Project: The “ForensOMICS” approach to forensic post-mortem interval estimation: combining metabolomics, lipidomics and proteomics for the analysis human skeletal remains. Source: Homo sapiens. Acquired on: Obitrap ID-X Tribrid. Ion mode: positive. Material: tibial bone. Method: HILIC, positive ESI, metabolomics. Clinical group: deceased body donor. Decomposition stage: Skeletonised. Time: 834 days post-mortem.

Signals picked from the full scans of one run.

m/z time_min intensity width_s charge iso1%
186.1231 9.67 1.2e5 5 - -
455.2606 9.67 1.2e5 5 - -
356.2031 9.67 1.0e5 5 - -
651.3081 9.67 7.6e4 6 - -
244.2124 9.68 1.3e5 5 - -
399.2346 9.68 1.3e5 6 - -
421.2166 9.68 1.1e5 5 - -
477.2426 9.68 8.5e4 5 - -
377.1791 9.69 1.1e5 5 - -
322.1477 9.69 7.6e4 4 - -
300.1657 9.69 5.8e4 7 - -
378.1744 9.70 3.1e5 5 1 19
330.1874 9.70 2.8e5 5 1 11
126.0544 9.70 2.7e5 2 - -
355.1969 9.70 1.7e5 5 - -
362.1793 9.70 4.9e4 9 - -
569.3126 9.70 4.9e4 10 1 27
182.0893 9.71 2.3e5 5 - -
478.2383 9.71 6.3e4 5 - -
309.1523 9.71 6.0e4 5 - -
526.2966 9.72 8.4e4 6 1 30
230.0950 9.73 2.9e5 4 1 10
288.9210 9.73 1.9e5 57 - -
328.1968 9.73 1.3e5 5 1 16
310.1476 9.73 9.2e4 4 - -
384.2236 9.73 6.8e4 6 - -
665.4170 9.73 6.7e4 5 - -
285.1184 9.73 5.8e4 4 - -
281.1324 9.73 5.6e4 4 - -
416.2847 9.73 5.3e4 15 - -
126.0545 9.74 3.1e5 10 - -
239.1107 9.74 2.4e5 9 - -
637.4663 9.74 2.3e5 58 2 62
704.0072 9.74 1.8e5 27 2 47
173.4598 9.74 1.7e5 3 - -
747.5316 9.74 1.6e5 64 - -
418.2054 9.74 1.5e5 4 - -
561.2735 9.74 1.3e5 4 1 23
527.4012 9.74 1.3e5 34 - -
336.1631 9.74 1.3e5 5 - -
366.1743 9.74 1.2e5 6 - -
329.1809 9.74 1.1e5 5 - -
579.9262 9.74 1.1e5 4 2 38
351.1631 9.74 1.0e5 6 - -
557.4114 9.74 9.4e4 36 - -
601.9396 9.74 9.0e4 33 - -
580.2707 9.74 8.5e4 4 - -
712.0042 9.74 8.3e4 7 - -
314.1811 9.74 8.0e4 6 - -
632.3111 9.74 6.7e4 3 - -
687.4298 9.74 6.6e4 9 - -
664.3393 9.74 6.4e4 4 - -
814.0720 9.74 6.3e4 36 - -
731.4566 9.74 6.2e4 5 - -
587.2895 9.74 6.0e4 4 - -
904.6898 9.74 5.9e4 9 - -
770.5473 9.74 5.8e4 6 - -
548.2788 9.74 5.5e4 5 - -
406.2054 9.74 5.1e4 6 - -
372.2713 9.75 7.5e4 5 - -
173.0914 9.77 3.3e5 5 1 10
350.1791 9.77 1.8e5 8 1 15
315.1652 9.77 1.4e5 3 - -
260.1596 9.77 1.1e5 4 - -
329.1920 9.77 9.8e4 5 - -
711.5027 9.77 9.4e4 26 - -
682.4953 9.77 7.7e4 22 - -
173.4627 9.77 6.4e4 5 - -
652.3515 9.77 5.8e4 6 1 57
407.2005 9.79 1.9e5 5 1 33
593.9419 9.79 1.3e5 42 - -
748.5346 9.79 6.9e4 17 - -
560.2784 9.79 5.6e4 5 - -
792.5606 9.79 5.1e4 10 - -
651.3541 9.79 5.1e4 5 - -
521.3344 9.79 4.9e4 7 - -
513.8871 9.79 4.9e4 6 - -
244.1283 9.80 3.5e5 4 1 13
659.4794 9.80 2.5e5 42 - -
432.2794 9.80 2.1e5 58 - -
468.2555 9.80 1.8e5 4 1 14
571.4271 9.80 1.7e5 48 - -
581.3133 9.80 1.3e5 4 1 22
792.0592 9.80 1.2e5 14 - -
770.0462 9.80 1.1e5 48 - -
608.3834 9.80 1.0e5 75 - -
534.2629 9.80 1.0e5 4 - -
455.3079 9.80 9.1e4 3 - -
813.5702 9.80 8.9e4 8 - -
344.1920 9.80 7.5e4 6 - -
860.6639 9.80 7.1e4 2 - -
857.4559 9.80 7.0e4 4 1 50
442.2402 9.80 6.8e4 10 - -
643.4039 9.80 6.5e4 10 2 77
948.7154 9.80 6.4e4 6 - -
756.0304 9.80 6.3e4 10 - -
523.3342 9.80 6.0e4 2 - -
508.3241 9.80 5.9e4 3 - -
539.2924 9.80 5.5e4 7 - -
558.4163 9.80 5.4e4 4 - -
